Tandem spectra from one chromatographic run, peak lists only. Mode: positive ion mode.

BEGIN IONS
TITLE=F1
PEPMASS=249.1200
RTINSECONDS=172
188.0945 4
203.1187 6
216.0898 9
231.1131 100
249.1236 47
END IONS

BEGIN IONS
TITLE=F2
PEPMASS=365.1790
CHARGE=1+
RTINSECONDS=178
347.1241 7
347.1679 100
365.1776 91
END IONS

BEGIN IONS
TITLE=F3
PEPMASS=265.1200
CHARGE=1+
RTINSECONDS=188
122.0713 11
123.0791 12
145.1021 1
147.0810 1
159.0813 1
163.0733 26
173.0968 1
191.0700 1
203.1043 9
219.1019 2
219.1390 1
220.0912 4
221.1153 3
229.1349 3
237.1171 5
247.1117 14
247.1443 4
265.1223 100
END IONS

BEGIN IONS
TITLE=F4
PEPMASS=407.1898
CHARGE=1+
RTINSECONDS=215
343.1191 1
349.1841 27
389.1273 2
407.1890 100
END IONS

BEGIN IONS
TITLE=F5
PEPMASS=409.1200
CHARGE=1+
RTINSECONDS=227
243.0764 6
257.0926 3
267.0754 3
271.0709 7
273.0863 4
285.0864 26
289.0822 25
297.0869 6
303.0963 17
307.0922 10
313.0814 33
315.0972 23
331.0925 100
333.1081 16
341.0764 7
349.1035 65
359.0876 18
367.1127 9
377.0972 18
391.1093 18
409.1237 21
END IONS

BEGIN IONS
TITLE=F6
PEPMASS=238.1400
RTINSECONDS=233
89.0599 5
103.0754 5
104.0789 3
150.0916 52
164.1072 4
191.0939 3
206.1180 100
END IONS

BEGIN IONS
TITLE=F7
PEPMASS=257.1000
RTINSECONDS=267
100.1122 2
186.1028 38
214.0978 22
257.1034 100
END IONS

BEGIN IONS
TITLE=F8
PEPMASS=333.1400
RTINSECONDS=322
89.0598 5
212.0950 4
213.1033 6
214.1115 7
227.1184 63
238.1104 4
241.1335 6
245.1301 14
253.1333 4
254.1049 12
255.1134 28
259.1078 4
269.1286 32
271.1074 3
271.1439 8
272.1154 63
273.1235 13
287.1389 100
297.1209 4
305.1481 8
315.1328 50
333.1402 21
END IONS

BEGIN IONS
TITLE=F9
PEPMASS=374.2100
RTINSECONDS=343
114.0914 5
250.1807 7
255.1567 26
271.1517 6
283.1030 6
301.1134 8
313.1982 100
331.2107 8
356.2595 6
END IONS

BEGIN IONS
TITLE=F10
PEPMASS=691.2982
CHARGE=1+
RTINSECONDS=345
201.1395 5
228.1268 11
229.1337 48
243.1131 22
244.1212 7
257.0925 16
257.1286 79
258.1360 8
259.1444 27
269.1283 56
373.1399 4
659.2718 100
691.2975 43
END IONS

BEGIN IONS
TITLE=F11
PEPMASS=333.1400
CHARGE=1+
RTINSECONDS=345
95.0493 4
119.0854 4
188.1073 5
207.0997 4
214.0863 5
227.1183 8
228.0894 7
229.0970 5
240.0896 13
241.0981 19
245.0942 3
255.1133 38
256.0970 7
259.1082 12
273.1234 79
283.1075 37
287.1371 6
287.1647 4
288.1227 7
301.1180 100
315.1297 11
315.1617 4
END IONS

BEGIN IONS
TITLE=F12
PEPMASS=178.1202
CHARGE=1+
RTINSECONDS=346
88.0216 5
91.0542 15
118.0731 2
119.0492 45
121.0046 8
130.0100 20
139.0151 5
149.0234 6
150.0269 16
150.0548 2
160.0751 2
178.1227 100
END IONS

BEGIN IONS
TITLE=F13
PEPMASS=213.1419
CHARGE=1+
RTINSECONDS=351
95.0161 1
113.0166 2
129.0479 19
131.0274 5
145.0430 32
147.0222 3
153.0911 1
179.1000 7
181.0858 1
195.1045 3
195.1313 20
197.1107 10
213.1420 100
END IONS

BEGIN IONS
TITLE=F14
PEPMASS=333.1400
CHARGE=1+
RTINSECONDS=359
210.0913 3
227.1185 10
240.0887 5
241.0974 30
255.1129 100
257.1289 4
283.1075 51
287.1021 3
301.1180 46
END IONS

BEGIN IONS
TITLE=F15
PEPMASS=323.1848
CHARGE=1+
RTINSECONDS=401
97.0287 4
109.0651 3
119.0856 4
123.0803 5
151.0756 16
161.0961 5
167.1063 4
171.1159 3
173.1331 3
175.1115 5
179.0702 5
189.1281 7
207.1382 8
217.1224 5
235.1330 80
249.1118 3
282.0851 4
287.1632 4
305.1732 12
323.1835 100
END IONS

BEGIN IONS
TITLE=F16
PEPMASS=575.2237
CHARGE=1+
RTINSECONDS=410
331.0991 5
377.1945 3
415.1579 44
429.1736 8
445.1701 4
521.2371 7
539.2469 100
575.2231 75
END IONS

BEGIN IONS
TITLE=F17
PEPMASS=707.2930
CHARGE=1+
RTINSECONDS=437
89.0600 6
212.1074 11
239.1177 12
241.1344 11
254.1048 14
267.0836 4
267.1127 100
284.1141 8
285.1229 25
315.1348 3
325.0808 3
385.1037 11
403.1124 3
420.1891 3
643.2371 7
END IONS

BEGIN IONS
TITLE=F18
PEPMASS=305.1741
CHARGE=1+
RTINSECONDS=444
109.0649 20
143.0856 13
159.1172 17
161.0961 17
163.0756 10
173.0964 31
173.1327 9
177.1278 9
183.1172 8
187.1118 14
195.1017 8
201.1275 100
205.1224 30
219.1384 31
227.1434 17
229.1224 68
245.1537 37
247.1330 52
259.1693 18
269.1535 19
287.1641 45
305.1720 74
END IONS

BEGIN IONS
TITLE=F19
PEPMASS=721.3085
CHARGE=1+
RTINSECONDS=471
89.0599 6
212.1071 8
239.1176 10
241.1338 7
254.1046 13
267.1128 100
284.1148 5
285.1233 16
299.1383 5
339.0989 10
399.1186 8
420.1923 3
657.2531 8
END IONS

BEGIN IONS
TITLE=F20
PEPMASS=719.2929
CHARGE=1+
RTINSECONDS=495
194.0811 5
220.0607 4
226.1105 5
227.1179 7
241.0976 17
254.1041 4
255.1127 5
265.0974 5
283.1075 64
297.1219 3
300.1109 4
301.1183 14
315.1336 100
339.0978 13
353.1129 5
387.1544 8
413.1357 11
450.2029 10
687.2654 9
701.2871 9
END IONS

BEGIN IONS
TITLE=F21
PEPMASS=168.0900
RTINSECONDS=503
84.9598 17
85.9632 4
102.9704 5
103.9736 1
120.9810 4
121.9843 1
126.0553 3
126.9719 3
140.9512 1
144.9825 3
150.0665 1
152.0621 1
153.0655 13
166.0735 15
168.0891 100
END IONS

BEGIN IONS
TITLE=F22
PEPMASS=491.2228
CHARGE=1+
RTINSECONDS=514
89.0421 89
91.0542 8
124.9999 89
187.0190 100
305.2117 8
END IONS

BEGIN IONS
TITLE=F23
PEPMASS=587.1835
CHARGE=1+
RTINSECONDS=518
127.8609 6
160.2066 7
256.2529 7
264.9710 9
282.9794 35
287.1313 35
570.1094 7
587.1817 100
END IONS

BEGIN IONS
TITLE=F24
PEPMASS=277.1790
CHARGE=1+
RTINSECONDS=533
81.0700 13
95.0857 6
107.0856 5
109.0651 6
111.0442 13
119.0856 3
121.1010 6
123.0807 4
125.0601 4
135.1169 4
137.0598 100
147.1167 6
149.0961 4
151.0753 4
161.0963 8
175.1124 7
179.1069 4
203.1795 6
230.9577 4
231.1746 11
249.1850 5
277.1777 58
END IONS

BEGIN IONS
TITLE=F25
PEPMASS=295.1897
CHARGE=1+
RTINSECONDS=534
81.0702 12
95.0855 14
97.0648 12
107.0855 18
109.1016 20
111.0442 11
121.1013 11
123.0802 21
137.0598 100
137.0961 12
147.1170 12
167.1070 19
171.1170 13
179.1067 11
193.1224 16
203.1797 12
221.1180 15
231.1747 16
249.1855 19
267.1953 10
277.1799 55
295.1878 65
END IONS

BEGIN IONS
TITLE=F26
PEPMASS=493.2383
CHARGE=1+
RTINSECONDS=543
81.0700 5
89.0420 83
93.0698 8
124.9999 84
187.0190 100
307.2268 6
END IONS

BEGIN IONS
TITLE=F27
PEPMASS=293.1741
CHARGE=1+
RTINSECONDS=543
85.0651 10
95.0856 17
105.0699 10
107.0858 17
121.1012 15
123.0806 11
125.0962 10
145.1013 12
149.0962 30
159.1170 16
191.1070 13
199.1480 10
201.1642 20
215.1438 11
217.1589 22
219.1385 11
229.1588 33
247.1685 23
257.1540 15
275.1644 39
275.2000 27
293.1729 100
END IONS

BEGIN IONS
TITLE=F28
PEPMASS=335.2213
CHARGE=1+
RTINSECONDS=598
81.0701 3
95.0855 4
107.0855 4
109.1013 4
119.0855 3
121.1015 4
123.0804 14
135.0804 7
137.0961 3
139.0754 6
145.1010 3
149.0962 3
161.0962 11
175.1116 3
195.0993 13
205.1593 7
217.1590 46
257.1901 3
294.1543 3
299.1997 3
317.2098 4
335.2191 100
END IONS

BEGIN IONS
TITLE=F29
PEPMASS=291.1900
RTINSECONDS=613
109.1014 3
175.1119 6
233.1546 4
249.1850 100
273.2204 3
END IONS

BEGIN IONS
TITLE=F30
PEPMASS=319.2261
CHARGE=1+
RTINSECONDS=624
81.0703 3
93.0698 2
95.0855 4
97.0646 2
105.0699 4
107.0854 5
109.1013 8
121.1011 5
123.0802 6
133.1011 2
145.1010 3
147.1169 4
149.0963 4
165.1273 4
171.1165 2
173.1328 2
191.1426 4
199.1485 3
255.2108 8
273.2211 11
301.2129 7
319.2248 100
END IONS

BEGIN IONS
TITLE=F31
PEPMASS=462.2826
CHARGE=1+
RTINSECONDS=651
162.1269 3
163.1108 3
164.1429 1
180.1371 3
181.1209 2
190.1230 6
208.1336 12
226.1440 6
230.1145 1
268.1529 2
290.1358 7
293.1692 3
342.2377 3
350.1543 6
350.1926 3
402.2620 30
462.2781 100
END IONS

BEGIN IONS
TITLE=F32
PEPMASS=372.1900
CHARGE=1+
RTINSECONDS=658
89.0599 4
159.1165 10
204.1383 21
218.1546 4
219.1622 39
283.2626 4
300.2321 26
331.2234 5
336.2089 100
END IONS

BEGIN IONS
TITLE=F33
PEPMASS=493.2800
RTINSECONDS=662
85.0286 3
99.0442 1
121.0648 1
123.0806 2
137.0598 8
147.0434 2
165.0549 12
173.1326 2
174.1364 2
183.0655 47
225.0760 2
239.1279 3
243.0863 2
299.1488 2
320.1230 2
321.1312 6
381.1529 11
433.2567 10
493.2775 100
END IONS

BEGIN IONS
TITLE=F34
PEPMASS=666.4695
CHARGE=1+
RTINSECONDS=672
256.2062 4
261.1383 19
270.1868 5
288.1968 15
297.1946 20
299.2114 14
315.2075 33
316.1909 3
334.2016 5
343.2027 79
361.2127 100
379.2249 25
417.2757 12
435.2859 22
447.3501 3
491.3504 5
END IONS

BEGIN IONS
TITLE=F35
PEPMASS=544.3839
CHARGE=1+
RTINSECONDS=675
107.0855 4
149.0961 4
151.0757 15
161.0598 5
169.0855 4
177.0914 16
179.0706 18
193.1230 3
195.0654 6
197.0811 26
205.0858 4
207.0656 24
223.0970 16
225.0761 100
237.1126 17
241.0707 12
243.0869 17
279.1596 5
283.1170 14
297.1331 6
320.1100 5
432.2381 13
END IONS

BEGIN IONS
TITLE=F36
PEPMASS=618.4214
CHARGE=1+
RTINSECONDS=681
123.9859 4
157.8999 4
165.0910 5
175.0755 8
193.0860 44
211.0965 17
217.0867 4
217.1225 6
221.0812 32
239.0919 100
245.1166 6
257.1025 48
277.1424 6
294.1329 8
305.1382 5
313.1653 30
335.2219 7
355.1760 5
421.2564 6
437.4839 4
446.2512 6
447.3482 7
END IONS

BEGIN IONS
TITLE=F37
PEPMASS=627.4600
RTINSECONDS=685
216.1389 16
217.1232 4
218.1550 3
234.1492 13
244.1335 27
262.1440 16
272.1283 7
280.1544 9
283.2635 11
284.2664 11
290.1388 22
308.1491 100
326.1596 4
364.2126 21
382.2238 3
END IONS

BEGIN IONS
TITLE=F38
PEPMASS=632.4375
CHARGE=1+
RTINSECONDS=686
193.0865 7
211.0970 100
271.1177 18
572.3953 5
END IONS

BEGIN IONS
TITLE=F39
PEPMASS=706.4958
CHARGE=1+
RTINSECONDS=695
83.0607 6
327.0777 14
383.1417 30
439.2034 57
495.2665 100
551.3286 65
607.3914 70
663.4545 45
END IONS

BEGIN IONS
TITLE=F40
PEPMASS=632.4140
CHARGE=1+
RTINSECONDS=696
161.1329 5
168.0387 4
177.0952 4
193.9783 4
205.1220 8
211.0964 4
221.1521 5
248.1283 35
266.1386 42
284.1493 19
293.1714 30
319.1877 6
371.1582 5
460.2658 6
632.4143 100
END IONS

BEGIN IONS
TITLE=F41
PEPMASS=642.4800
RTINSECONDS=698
189.1290 8
207.1381 8
216.1384 17
217.1225 12
217.1424 12
234.1493 25
235.1328 20
235.1531 14
236.1358 8
244.1329 11
245.1374 10
253.1434 10
262.1436 18
263.1491 11
280.1542 100
281.1368 46
281.1588 50
298.1644 57
299.1678 47
335.1961 8
477.3184 21
478.3224 45
END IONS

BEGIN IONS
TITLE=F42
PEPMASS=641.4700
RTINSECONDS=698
171.0654 12
188.1435 6
189.1284 7
205.1703 10
207.1384 8
216.1386 22
217.1228 7
234.1489 23
235.1331 19
244.1332 13
253.1435 10
262.1436 19
280.1541 100
293.1725 8
298.1644 64
317.1857 12
335.1965 23
340.1764 5
365.1946 6
388.2449 6
410.2906 13
477.3190 78
END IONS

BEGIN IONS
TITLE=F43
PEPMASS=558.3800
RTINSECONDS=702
151.0751 1
179.0702 2
179.1062 1
197.0809 6
206.1181 3
216.1021 2
221.0817 1
234.1127 19
237.1312 1
239.0916 2
252.1228 8
254.1393 1
255.1418 2
256.1453 2
274.1053 3
303.1563 8
334.1266 3
385.2263 2
386.2303 8
446.2515 13
498.3552 13
558.3768 100
END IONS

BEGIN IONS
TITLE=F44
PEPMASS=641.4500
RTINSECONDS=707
153.0546 5
171.0654 22
189.1148 3
205.1702 13
271.1802 5
305.1709 4
317.1858 10
335.1966 24
365.1937 6
417.2978 8
477.3190 100
641.4429 79
END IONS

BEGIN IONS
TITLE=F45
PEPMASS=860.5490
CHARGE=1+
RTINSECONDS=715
226.9524 2
259.1697 2
268.1695 5
269.1536 2
286.1790 13
287.1656 2
296.1638 10
314.1745 28
316.1926 2
324.1593 1
332.1855 23
342.1693 7
360.1811 11
378.1924 11
420.2030 1
456.2359 1
516.2600 2
628.3839 5
688.4041 5
740.5103 4
800.5322 13
860.5500 100
END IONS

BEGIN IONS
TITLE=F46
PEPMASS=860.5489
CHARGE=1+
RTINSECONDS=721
226.9518 3
268.1705 9
269.1544 2
270.1863 2
286.1808 7
287.1635 2
296.1648 12
297.3283 2
298.1776 2
314.1744 21
324.1594 3
332.1850 11
342.1693 12
360.1816 12
378.1913 12
568.3531 3
628.3873 5
680.4940 3
688.4111 3
740.5107 7
800.5288 15
860.5510 100
END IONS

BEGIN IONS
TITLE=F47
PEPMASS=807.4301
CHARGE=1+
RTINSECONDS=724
129.9200 2
182.1748 2
198.9647 2
218.9187 2
251.0619 2
270.9852 9
297.1785 2
301.1512 1
317.3360 2
329.0276 17
336.1463 2
555.2220 30
579.2200 23
655.0272 2
772.1702 2
774.1095 2
807.4266 100
END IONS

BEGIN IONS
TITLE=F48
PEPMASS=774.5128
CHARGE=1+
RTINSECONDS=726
215.1437 2
226.1231 1
242.1540 10
243.1374 4
244.1698 2
260.1640 6
261.1485 2
270.1488 9
288.1591 13
298.1435 2
306.1698 5
316.1543 5
334.1646 9
352.1760 7
430.2186 3
486.2820 3
542.3455 7
602.3674 5
654.4684 5
658.4326 2
714.4931 17
774.5135 100
END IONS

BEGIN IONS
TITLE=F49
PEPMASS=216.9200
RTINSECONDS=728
80.9481 100
90.9768 30
END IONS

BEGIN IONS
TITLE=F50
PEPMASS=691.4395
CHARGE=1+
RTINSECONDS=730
143.0852 5
159.0805 19
161.0961 16
177.0912 5
187.0763 32
189.0911 10
205.0861 54
215.0704 18
223.0969 21
233.0808 46
249.1061 5
251.0920 78
269.1021 100
325.1643 6
347.1467 5
352.2062 6
459.2721 7
519.2902 7
571.3952 8
579.3062 8
579.3867 20
631.4155 36
END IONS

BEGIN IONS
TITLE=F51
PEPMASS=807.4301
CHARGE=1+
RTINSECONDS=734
118.1266 2
210.9625 2
244.7889 2
270.9861 11
273.1806 2
297.1788 3
329.0270 13
555.2205 28
579.2208 24
807.4295 100
END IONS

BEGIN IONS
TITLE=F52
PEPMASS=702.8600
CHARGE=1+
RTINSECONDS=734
90.9767 40
158.9642 53
226.9518 100
294.9385 5
362.9267 21
430.9132 5
END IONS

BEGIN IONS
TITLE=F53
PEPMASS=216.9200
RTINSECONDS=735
80.9481 100
90.9767 27
END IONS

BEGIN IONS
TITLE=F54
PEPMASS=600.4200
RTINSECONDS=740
90.9766 2
133.0648 4
151.0751 2
161.0599 7
179.0705 7
189.0547 5
197.0817 6
207.0652 10
225.0761 55
226.9512 2
281.1385 2
299.1494 4
370.2354 2
376.1747 8
488.2989 22
600.4241 100
END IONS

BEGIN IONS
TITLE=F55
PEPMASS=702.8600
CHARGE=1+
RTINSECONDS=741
90.9767 41
158.9642 55
226.9517 100
294.9386 4
362.9268 22
430.9124 5
END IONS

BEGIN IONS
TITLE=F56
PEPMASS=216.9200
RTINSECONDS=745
80.9480 100
90.9767 29
END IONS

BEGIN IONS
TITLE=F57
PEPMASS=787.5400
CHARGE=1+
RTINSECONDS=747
90.9768 3
103.8839 3
158.9644 12
159.8294 2
193.1341 10
203.1239 3
226.9514 11
232.1329 4
243.9419 4
277.1557 4
278.2596 3
282.0181 3
304.0560 3
305.1483 11
323.1602 3
361.2100 5
379.9203 3
545.3526 4
705.5411 14
727.5239 36
781.1224 3
787.5474 100
END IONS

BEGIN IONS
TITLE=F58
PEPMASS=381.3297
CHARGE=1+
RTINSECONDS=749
113.0167 1
129.0480 14
131.0273 2
145.0428 15
147.0218 1
347.2888 1
363.3196 6
365.2989 4
381.3301 100
END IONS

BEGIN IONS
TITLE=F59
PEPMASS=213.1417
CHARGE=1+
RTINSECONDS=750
88.0757 1
113.0164 1
129.0480 18
131.0271 7
145.0429 34
147.0223 3
179.1001 7
195.1311 20
197.1103 10
213.1419 100
END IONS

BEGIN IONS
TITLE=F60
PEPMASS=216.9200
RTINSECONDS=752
80.9481 100
90.9767 28
END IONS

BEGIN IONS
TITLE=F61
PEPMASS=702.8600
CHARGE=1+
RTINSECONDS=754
90.9768 36
158.9643 50
226.9519 100
294.9380 5
362.9270 19
430.9148 4
END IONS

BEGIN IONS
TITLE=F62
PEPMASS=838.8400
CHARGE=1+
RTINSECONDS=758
90.9768 28
158.9643 44
226.9520 100
294.9392 5
362.9267 27
430.9134 23
END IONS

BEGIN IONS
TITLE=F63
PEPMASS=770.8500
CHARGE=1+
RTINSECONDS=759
90.9768 38
158.9644 55
226.9520 100
294.9393 5
362.9270 25
430.9145 11
END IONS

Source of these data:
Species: Pseudo-nitzschia delicatissima
Mass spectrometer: Q-Exactive
Extract: filtered (DOM)
Material: culture dissolved organic matter
Study: Pseudonitzschia Metabolomes
